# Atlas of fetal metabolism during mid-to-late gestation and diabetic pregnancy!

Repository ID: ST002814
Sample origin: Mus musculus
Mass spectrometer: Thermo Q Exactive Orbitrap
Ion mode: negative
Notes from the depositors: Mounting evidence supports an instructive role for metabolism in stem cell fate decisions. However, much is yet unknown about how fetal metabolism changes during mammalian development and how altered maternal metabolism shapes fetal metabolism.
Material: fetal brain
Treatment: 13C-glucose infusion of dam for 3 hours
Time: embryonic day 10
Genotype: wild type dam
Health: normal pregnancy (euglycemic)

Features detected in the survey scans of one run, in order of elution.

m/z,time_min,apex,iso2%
360.024,10.68,2.4e4,-
178.025,10.68,2.4e4,-
496.453,10.68,2.0e4,-
191.036,10.68,2.0e4,-
191.005,10.68,1.7e4,-
89.041,10.68,1.7e4,-
406.004,10.68,1.6e4,-
298.003,10.68,1.5e4,-
626.890,10.68,1.0e4,-
160.024,10.68,9.8e3,-
294.993,10.73,1.6e5,26
112.011,10.73,1.2e5,-
182.934,10.73,7.9e4,-
113.014,10.73,6.9e4,-
212.988,10.73,6.2e4,-
87.007,10.73,6.0e4,-
230.999,10.73,6.0e4,25
94.992,10.73,5.8e4,-
293.997,10.73,4.0e4,-
213.001,10.73,3.9e4,-
114.018,10.73,2.3e4,-
187.023,10.73,2.3e4,-
193.054,10.73,2.2e4,-
310.966,10.73,2.0e4,-
192.051,10.73,2.0e4,-
234.983,10.73,1.5e4,-
542.887,10.73,1.3e4,-
128.070,10.73,1.0e4,-
190.990,10.80,9.9e4,27
191.028,10.80,8.3e4,-
262.056,10.80,7.4e4,-
191.026,10.80,5.2e4,-
366.026,10.80,5.0e4,-
300.950,10.80,3.8e4,-
191.054,10.80,2.6e4,-
310.978,10.80,2.6e4,-
372.046,10.80,2.4e4,-
191.007,10.80,2.3e4,-
189.040,10.80,2.3e4,-
193.033,10.80,1.9e4,-
252.981,10.80,1.9e4,-
369.036,10.80,1.8e4,-
155.009,10.80,1.4e4,-
88.011,10.80,1.2e4,-
332.948,10.80,1.1e4,-
246.977,10.80,1.1e4,-
332.960,10.80,1.1e4,-
137.023,10.80,1.0e4,-
191.088,10.85,9.9e4,28
209.008,10.85,6.1e4,-
136.014,10.85,2.5e4,-
604.068,10.85,1.8e4,-
143.011,10.85,1.0e4,-
236.173,10.85,9.7e3,-
175.024,10.91,2.3e5,-
191.046,10.91,8.3e4,-
176.935,10.91,5.7e4,-
345.008,10.91,4.4e4,-
341.998,10.91,3.8e4,-
189.124,10.91,2.4e4,-
157.013,10.91,2.0e4,-
270.934,10.91,1.1e4,-
251.469,10.97,1.6e5,-
338.988,10.97,8.7e4,23
94.992,10.97,6.5e4,-
252.924,10.97,6.0e4,-
205.034,10.97,4.2e4,-
300.457,10.97,3.4e4,-
260.475,10.97,3.3e4,-
484.986,10.97,2.6e4,-
402.010,10.97,2.4e4,-
503.959,10.97,2.2e4,-
244.046,10.97,2.1e4,-
486.993,10.97,2.0e4,-
336.887,10.97,1.9e4,-
252.468,10.97,1.7e4,-
154.964,10.97,1.7e4,-
601.922,10.97,1.4e4,-
167.943,10.97,1.3e4,-
623.903,10.97,1.1e4,-
253.977,10.97,1.0e4,-
175.945,10.97,9.3e3,-
131.081,11.03,1.6e5,-
503.944,11.03,1.0e5,-
183.003,11.03,7.4e4,-
402.055,11.03,6.2e4,-
139.014,11.03,6.0e4,-
264.975,11.03,4.0e4,-
251.041,11.03,3.7e4,-
189.072,11.03,2.1e4,-
234.913,11.03,2.0e4,-
525.925,11.03,1.8e4,-
130.032,11.03,1.7e4,-
251.028,11.03,1.5e4,-
205.050,11.03,1.4e4,-
171.076,11.03,1.4e4,-
505.948,11.03,1.4e4,-
348.912,11.03,1.3e4,-
252.974,11.03,1.2e4,-
521.956,11.03,1.1e4,-
